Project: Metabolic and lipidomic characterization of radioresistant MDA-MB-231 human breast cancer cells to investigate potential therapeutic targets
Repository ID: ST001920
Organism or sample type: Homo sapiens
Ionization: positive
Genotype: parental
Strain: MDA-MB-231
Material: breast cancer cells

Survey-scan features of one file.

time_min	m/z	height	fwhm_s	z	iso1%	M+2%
1.60	813.8	1.6e4	4	-	-	-
1.60	485.1	1.4e4	1	-	-	-
1.60	785.3	3.1e4	6	-	-	-
1.60	783.7	2.1e4	3	-	-	-
1.60	747.7	2.0e4	4	-	-	-
1.60	598.7	1.8e4	8	-	-	-
1.60	822.6	1.6e4	7	-	-	-
1.60	778.1	1.6e4	8	-	-	-
1.60	683.8	1.5e4	4	-	-	-
1.60	825.8	1.4e4	5	-	-	-
1.61	815.3	2.1e4	7	-	-	-
1.61	532.2	2.0e4	4	-	-	-
1.61	1035.8	1.8e4	2	-	-	-
1.61	985.3	2.2e4	12	-	-	-
1.61	794.6	2.0e4	1	-	-	-
1.61	1034.7	1.7e4	3	-	-	-
1.61	825.4	1.6e4	4	-	-	-
1.61	822.2	1.5e4	4	-	-	-
1.61	826.2	1.5e4	5	1	77	-
1.61	796.4	1.8e4	7	-	-	-
1.61	798.1	1.7e4	10	-	-	-
1.61	719.5	1.6e4	3	-	-	-
1.61	833.9	1.5e4	2	-	-	-
1.61	592.9	2.9e4	14	-	-	-
1.61	811.6	1.6e4	9	-	-	-
1.62	816.6	2.7e4	8	-	-	-
1.62	578.2	2.7e4	4	-	-	-
1.62	768.4	2.6e4	8	1	57	-
1.62	721.3	2.2e4	5	-	-	-
1.62	795.5	2.0e4	10	-	-	-
1.62	633.1	1.6e4	1	-	-	-
1.62	782.6	2.9e4	3	-	-	-
1.62	613.2	2.0e4	7	-	-	-
1.62	616.9	1.7e4	5	-	-	-
1.62	626.3	1.6e4	3	-	-	-
1.62	772.6	1.6e4	4	-	-	-
1.62	537.1	1.6e4	5	-	-	-
1.62	646.8	1.5e4	4	-	-	-
1.62	1009.4	3.0e4	4	-	-	-
1.62	817.8	2.3e4	4	-	-	-
1.62	686.8	1.7e4	4	-	-	-
1.62	750.5	1.6e4	3	-	-	-
1.62	763.3	1.6e4	4	-	-	-
1.62	564.2	3.1e4	4	1	53	-
1.62	774.9	2.2e4	10	-	-	-
1.62	625.0	2.0e4	5	-	-	-
1.62	763.7	1.6e4	2	-	-	-
1.62	1057.4	1.4e4	3	-	-	-
1.62	799.2	2.2e4	7	-	-	-
1.62	814.2	1.5e4	3	-	-	-
1.62	1033.6	1.5e4	5	-	-	-
1.62	1055.7	1.4e4	2	-	-	-
1.63	622.7	2.7e4	3	-	-	-
1.63	576.5	2.6e4	7	-	-	-
1.63	744.5	1.8e4	6	-	-	-
1.63	508.8	1.7e4	2	-	-	-
1.63	685.2	1.6e4	6	-	-	-
1.63	550.4	1.6e4	2	-	-	-
1.63	676.2	1.6e4	10	-	-	-
1.63	567.0	1.5e4	3	-	-	-
1.63	1070.4	1.5e4	2	-	-	-
1.63	792.2	1.9e4	2	-	-	-
1.63	825.0	1.8e4	1	1	71	-
1.63	822.0	1.6e4	4	-	-	-
1.63	1052.6	1.6e4	3	1	92	-
1.63	706.4	2.1e4	7	-	-	-
1.63	733.1	1.8e4	1	-	-	-
1.63	1037.4	1.8e4	4	-	-	-
1.63	775.7	1.7e4	5	-	-	-
1.63	1039.0	1.5e4	2	-	-	-
1.63	686.0	1.5e4	10	-	-	-
1.63	579.1	3.0e4	4	-	-	-
1.63	608.8	2.7e4	9	-	-	-
1.63	577.5	2.4e4	3	-	-	-
1.63	685.0	2.0e4	4	-	-	-
1.63	985.5	1.9e4	1	-	-	-
1.63	585.0	2.2e4	5	-	-	-
1.63	684.0	2.2e4	4	-	-	-
1.63	895.1	1.7e4	6	-	-	-
1.63	623.0	1.6e4	6	-	-	-
1.63	522.7	1.6e4	7	-	-	-
1.64	805.0	2.7e4	10	-	-	-
1.64	1088.0	2.5e4	1	-	-	-
1.64	591.1	1.8e4	4	-	-	-
1.64	687.2	1.7e4	1	-	-	-
1.64	987.4	1.5e4	2	-	-	-
1.64	1071.9	1.4e4	4	1	96	-
1.64	614.9	2.5e4	5	1	56	-
1.64	626.3	2.2e4	1	-	-	-
1.64	615.3	1.9e4	7	-	-	-
1.64	774.8	1.9e4	3	-	-	-
1.64	718.8	1.7e4	3	-	-	-
1.64	1035.7	1.6e4	1	-	-	-
1.64	639.9	1.5e4	8	-	-	-
1.64	1044.5	1.8e4	2	-	-	-
1.64	896.6	1.7e4	7	-	-	-
1.64	532.0	1.7e4	1	-	-	-
1.64	706.6	2.2e4	10	-	-	-
1.64	507.2	1.8e4	1	-	-	-
1.64	596.3	1.6e4	3	-	-	-
1.64	610.6	2.9e4	1	-	-	-
1.64	580.5	1.7e4	1	-	-	-
1.64	551.0	1.5e4	6	-	-	-
1.64	1054.8	1.5e4	3	-	-	-
1.65	816.1	2.3e4	5	-	-	-
1.65	840.6	1.8e4	5	-	-	-
1.65	809.4	1.7e4	8	-	-	-
1.65	780.5	1.5e4	9	-	-	-
1.65	600.7	1.5e4	7	-	-	-
1.65	626.9	2.7e4	6	1	62	-
1.65	774.4	2.6e4	3	-	-	-
1.65	746.3	2.5e4	3	-	-	-
1.65	776.5	2.2e4	5	-	-	-
1.65	1043.7	1.6e4	6	-	-	-
1.65	1040.4	1.5e4	3	1	77	-
1.65	707.4	1.5e4	5	-	-	-
1.65	795.5	1.4e4	1	-	-	-
1.65	624.7	2.5e4	4	-	-	-
1.65	532.2	2.3e4	5	-	-	-
1.65	795.4	2.0e4	6	-	-	-
1.65	719.9	2.4e4	4	-	-	-
1.65	684.2	2.2e4	1	-	-	-
1.65	809.6	1.8e4	4	-	-	-
1.65	600.3	1.7e4	3	-	-	-
1.65	789.6	2.8e4	14	-	-	-
1.65	576.3	2.5e4	6	-	-	-
1.65	579.6	1.9e4	1	-	-	-
1.65	831.8	1.6e4	3	-	-	-
1.65	744.4	1.6e4	8	-	-	-
1.65	632.9	1.6e4	13	-	-	-
1.65	613.6	1.5e4	2	-	-	-
1.65	1035.0	1.5e4	17	-	-	-
1.65	797.4	1.5e4	2	-	-	-
1.65	599.2	1.4e4	3	-	-	-
1.66	1013.5	3.1e4	1	1	47	-
1.66	790.1	2.3e4	9	-	-	-
1.66	1041.8	2.0e4	6	-	-	-
1.66	1168.1	1.9e4	4	-	-	-
1.66	735.5	1.8e4	3	-	-	-
1.66	687.0	1.5e4	10	1	69	-
1.66	640.7	1.5e4	5	-	-	-
1.66	607.0	1.4e4	3	-	-	-
1.66	798.6	2.2e4	6	-	-	-
1.66	774.1	2.0e4	2	-	-	-
1.66	719.6	1.8e4	4	-	-	-
1.66	1071.4	1.8e4	2	-	-	-
1.66	550.7	1.7e4	2	-	-	-
1.66	832.4	1.7e4	7	-	-	-
1.66	641.8	1.5e4	5	-	-	-
1.66	825.3	1.4e4	1	-	-	-
1.66	794.3	1.4e4	4	-	-	-
1.66	592.0	1.9e4	1	-	-	-
1.66	773.1	1.8e4	4	-	-	-
1.66	630.7	1.7e4	10	-	-	-
1.66	790.8	1.7e4	4	-	-	-
1.66	807.3	1.6e4	2	1	80	-
1.66	522.7	1.5e4	5	-	-	-
1.66	747.1	1.4e4	1	-	-	-
1.66	815.1	2.3e4	18	-	-	-
1.66	782.3	1.7e4	1	-	-	-
1.66	1033.8	1.7e4	21	-	-	-
1.66	615.1	1.6e4	3	-	-	-
1.66	628.9	1.5e4	5	-	-	-
1.66	642.2	1.4e4	4	-	-	-
1.66	759.8	2.4e4	1	-	-	-
1.66	821.2	2.1e4	4	-	-	-
1.66	748.2	1.5e4	7	-	-	-
1.66	792.2	1.5e4	3	-	-	-
1.67	575.9	2.0e4	6	-	-	-
1.67	794.7	1.7e4	6	-	-	-
1.67	687.4	1.5e4	2	-	-	-
1.67	1038.6	1.4e4	9	-	-	-
1.67	578.2	2.4e4	2	-	-	-
1.67	1042.5	2.4e4	1	-	-	-
1.67	815.1	2.2e4	4	-	-	-
1.67	627.1	2.2e4	5	-	-	-
1.67	797.1	1.9e4	7	-	-	-
1.67	809.0	1.9e4	2	-	-	-
1.67	824.3	1.8e4	17	-	-	-
1.67	1044.1	1.5e4	4	1	75	-
1.67	1035.7	1.5e4	2	-	-	-
1.67	841.0	1.5e4	4	-	-	-
1.67	703.5	2.1e4	9	-	-	-
1.67	565.1	1.7e4	5	-	-	-
1.67	783.3	1.6e4	5	-	-	-
1.67	594.0	2.5e4	5	-	-	-
1.67	611.9	1.9e4	4	-	-	-
1.67	752.4	1.6e4	9	-	-	-
1.67	1042.0	1.5e4	3	-	-	-
1.67	580.0	1.7e4	4	-	-	-
1.67	685.3	1.7e4	2	-	-	-
1.67	632.9	1.6e4	4	-	-	-
1.67	841.2	1.6e4	1	-	-	-
1.67	614.2	1.5e4	5	-	-	-
1.68	985.3	2.1e4	5	-	-	-
1.68	719.3	1.5e4	1	-	-	-
1.68	1072.1	1.5e4	15	-	-	-
1.68	586.2	1.5e4	5	-	-	-
1.68	576.8	2.5e4	10	-	-	-
1.68	790.0	2.2e4	10	-	-	-
1.68	1054.4	1.8e4	4	-	-	-
1.68	730.6	1.7e4	7	-	-	-
1.68	1015.2	1.7e4	6	-	-	-
1.68	1037.2	1.6e4	7	-	-	-
1.68	582.8	1.5e4	2	-	-	-
1.68	943.9	1.5e4	5	-	-	-
1.68	718.6	2.6e4	3	-	-	-
1.68	1054.4	1.8e4	4	-	-	-
1.68	596.4	1.6e4	3	-	-	-
1.68	639.3	1.5e4	2	-	-	-
1.68	616.3	1.4e4	3	-	-	-
1.68	759.5	2.6e4	5	-	-	-
1.68	810.5	2.0e4	8	-	-	-
1.68	895.4	2.0e4	4	-	-	-
1.68	684.9	1.7e4	7	-	-	-
1.69	782.6	2.9e4	6	-	-	-
1.69	759.4	2.7e4	5	-	-	-
1.69	834.2	2.5e4	1	1	74	-
1.69	772.5	2.2e4	2	-	-	-
1.69	607.2	1.9e4	7	-	-	-
1.69	537.1	1.7e4	6	-	-	-
1.69	735.5	1.6e4	4	-	-	-
1.69	623.0	1.4e4	6	-	-	-
1.69	608.5	2.8e4	7	-	-	-
1.69	1070.8	1.6e4	2	-	-	-
1.69	625.5	2.0e4	2	-	-	-
1.69	769.5	1.7e4	6	-	-	-
1.69	576.4	2.3e4	10	-	-	-
1.69	733.3	2.3e4	2	-	-	-
1.69	565.1	1.8e4	3	-	-	-
1.69	793.2	1.5e4	4	-	-	-
1.69	1089.6	1.5e4	1	-	-	-
1.69	631.5	1.5e4	1	-	-	-
1.69	605.1	1.5e4	1	-	-	-
1.69	1009.3	3.1e4	9	-	-	-
1.69	759.6	2.6e4	5	-	-	-
1.69	792.2	1.8e4	10	-	-	-
1.69	810.1	1.5e4	0	-	-	-
1.70	612.9	2.4e4	16	-	-	-
1.70	768.5	2.3e4	9	-	-	-
1.70	721.4	2.1e4	5	-	-	-
1.70	782.3	1.9e4	1	-	-	-
1.70	809.4	1.8e4	8	-	-	-
1.70	798.8	1.8e4	6	-	-	-
1.70	895.6	1.6e4	1	-	-	-
1.70	1008.9	2.4e4	1	-	-	-
1.70	684.1	2.1e4	3	-	-	-
1.70	720.0	1.9e4	2	-	-	-
1.70	831.8	1.8e4	5	-	-	-
1.70	598.7	1.8e4	7	-	-	-
1.70	824.7	1.8e4	7	1	72	-
1.70	1038.9	1.5e4	5	-	-	-
1.70	639.4	1.5e4	3	-	-	-
1.70	948.9	1.5e4	1	-	-	-
1.70	797.6	1.5e4	3	-	-	-
1.70	1041.9	1.4e4	4	-	-	-
1.70	1127.1	2.1e4	1	-	-	-
1.70	798.8	2.0e4	11	-	-	-
1.70	1055.8	1.7e4	2	-	-	-
1.70	678.2	1.4e4	1	-	-	-
1.70	578.8	2.9e4	1	-	-	-
1.70	794.7	2.6e4	1	-	-	-
1.70	818.2	2.6e4	1	-	-	-
1.70	624.5	2.0e4	12	-	-	-
1.70	564.4	1.8e4	4	-	-	-
1.70	590.8	1.8e4	5	-	-	-
1.70	640.5	1.6e4	12	-	-	-
1.70	1071.6	1.6e4	4	-	-	-
1.70	648.9	1.4e4	7	-	-	-
1.70	663.2	1.4e4	2	-	-	-
1.70	796.3	1.4e4	1	-	-	-
1.70	895.8	2.3e4	9	1	46	-
1.70	823.0	2.1e4	15	-	-	-
1.70	537.2	1.5e4	6	-	-	-
1.70	628.4	1.4e4	4	-	-	-
1.71	504.5	1.6e4	6	-	-	-
1.71	759.1	2.8e4	4	-	-	-
1.71	746.5	2.3e4	2	-	-	-
1.71	747.6	2.1e4	4	-	-	-
1.71	508.6	2.1e4	8	-	-	-
1.71	611.7	2.1e4	5	-	-	-
1.71	806.5	1.9e4	6	-	-	-
1.71	822.5	1.8e4	10	1	78	-
1.71	766.4	1.6e4	2	-	-	-
1.71	806.3	1.6e4	11	-	-	-
1.71	509.5	1.4e4	2	-	-	-
1.71	813.1	1.4e4	1	-	-	-
1.71	824.7	2.3e4	8	-	-	-
1.71	607.5	1.9e4	7	-	-	-
1.71	823.2	1.9e4	2	-	-	-
1.71	1026.2	1.5e4	1	-	-	-
1.71	742.4	1.4e4	6	-	-	-
1.71	807.8	2.3e4	2	-	-	-
1.71	796.5	1.9e4	8	1	66	-
1.71	799.6	1.9e4	2	-	-	-
1.71	748.4	1.7e4	5	-	-	-
1.71	822.0	1.6e4	3	-	-	-
1.71	686.1	1.5e4	12	-	-	-
1.71	799.4	2.3e4	9	-	-	-
1.71	1014.7	2.0e4	1	-	-	-
1.71	612.9	2.0e4	5	-	-	-
1.71	896.7	2.0e4	2	-	-	-
1.71	810.1	1.7e4	3	-	-	-
1.71	597.3	1.5e4	1	-	-	-
1.71	522.4	1.4e4	6	-	-	-
1.72	577.8	2.6e4	3	-	-	-
1.72	626.9	2.5e4	6	-	-	-
1.72	612.2	2.1e4	15	-	-	-
1.72	844.3	1.4e4	1	-	-	-
1.72	774.5	2.1e4	2	-	-	-
1.72	780.6	1.5e4	5	-	-	-
1.72	818.1	3.1e4	2	-	-	-
1.72	578.0	2.5e4	4	-	-	-
1.72	593.3	2.3e4	3	-	-	-
1.72	775.2	1.9e4	8	-	-	-
1.72	677.1	1.8e4	7	-	-	-
1.72	830.7	1.7e4	6	-	-	-
1.72	703.0	1.6e4	2	-	-	-
1.72	825.3	1.4e4	3	-	-	-
1.72	593.0	2.8e4	8	-	-	-
1.72	782.7	2.2e4	1	-	-	-
1.72	896.1	2.0e4	2	-	-	-
1.72	834.6	1.8e4	6	-	-	-
1.72	774.2	1.6e4	3	-	-	-
1.72	504.6	1.5e4	7	-	-	-
1.72	599.0	1.5e4	3	-	-	-
1.72	744.6	1.8e4	5	-	-	-
1.72	590.5	1.5e4	5	-	-	-
1.73	609.1	3.1e4	10	-	-	-
1.73	615.0	2.0e4	4	1	59	-
1.73	944.0	2.0e4	1	1	64	-
1.73	616.7	1.7e4	11	-	-	-
1.73	1043.7	1.5e4	4	-	-	-
1.73	804.9	3.0e4	9	1	48	-
1.73	814.7	2.1e4	2	-	-	-
1.73	813.8	1.7e4	4	-	-	-
1.73	808.2	1.7e4	1	-	-	-
1.73	763.0	1.5e4	2	1	60	-
1.73	622.2	1.4e4	4	-	-	-
1.73	814.5	2.0e4	8	-	-	-
1.73	1014.7	1.9e4	1	-	-	-
1.73	579.4	1.7e4	1	-	-	-
1.73	1061.0	1.4e4	2	-	-	-
1.73	1035.7	2.1e4	5	-	-	-
1.73	774.6	2.0e4	5	-	-	-
1.73	641.0	1.9e4	1	-	-	-
1.73	838.5	1.7e4	3	-	-	-
1.73	1037.3	1.7e4	3	1	75	-
1.73	1033.3	1.6e4	2	-	-	-
1.73	643.2	1.6e4	5	-	-	-
1.73	480.8	1.5e4	2	-	-	-
1.73	685.2	2.3e4	4	-	-	-
1.73	612.2	2.3e4	3	-	-	-
1.73	784.3	2.2e4	2	-	-	-
1.73	704.5	1.9e4	4	-	-	-
1.73	734.2	1.8e4	1	-	-	-
1.73	776.7	1.8e4	11	1	71	-
1.73	750.5	1.7e4	1	-	-	-
1.73	986.2	1.7e4	7	-	-	-
1.73	640.3	1.6e4	1	-	-	-
1.73	642.5	1.5e4	2	-	-	-
1.73	773.2	1.5e4	6	-	-	-
1.73	629.1	1.4e4	3	-	-	-
1.74	820.5	3.1e4	5	1	51	-
1.74	1010.2	2.9e4	2	-	-	-
1.74	564.2	2.5e4	13	-	-	-
1.74	721.4	2.2e4	4	-	-	-
1.74	703.5	1.9e4	10	-	-	-
1.74	806.4	1.9e4	5	-	-	-
1.74	562.6	1.8e4	4	-	-	-
1.74	532.3	1.7e4	7	-	-	-
1.74	643.0	1.6e4	3	-	-	-
1.74	596.4	1.5e4	2	-	-	-
1.74	613.0	1.9e4	5	-	-	-
1.74	612.9	1.9e4	4	-	-	-
1.74	614.1	1.9e4	1	-	-	-
1.74	798.2	1.8e4	5	-	-	-
1.74	796.6	2.2e4	5	1	60	-
1.74	598.8	1.9e4	2	-	-	-
1.74	811.7	1.8e4	3	-	-	-
1.74	1034.2	1.8e4	4	-	-	-
1.74	719.6	1.6e4	1	-	-	-
1.74	793.5	1.6e4	5	-	-	-
1.74	842.0	1.6e4	2	-	-	-
1.74	791.1	1.5e4	11	-	-	-
1.74	984.6	1.4e4	6	-	-	-
1.74	733.8	2.7e4	2	-	-	-
1.74	812.5	1.8e4	10	-	-	-
1.74	576.0	1.7e4	8	-	-	-
1.74	595.9	2.2e4	6	1	62	-
1.74	808.5	2.0e4	7	-	-	-
1.75	585.2	2.2e4	6	-	-	-
1.75	783.5	1.8e4	5	-	-	-
1.75	897.0	1.5e4	2	-	-	-
1.75	615.0	2.1e4	1	-	-	-
1.75	985.7	2.0e4	2	-	-	-
1.75	690.4	1.4e4	3	-	-	-
1.75	823.1	1.9e4	5	-	-	-
1.75	772.5	1.8e4	5	-	-	-
1.75	809.3	1.7e4	10	-	-	-
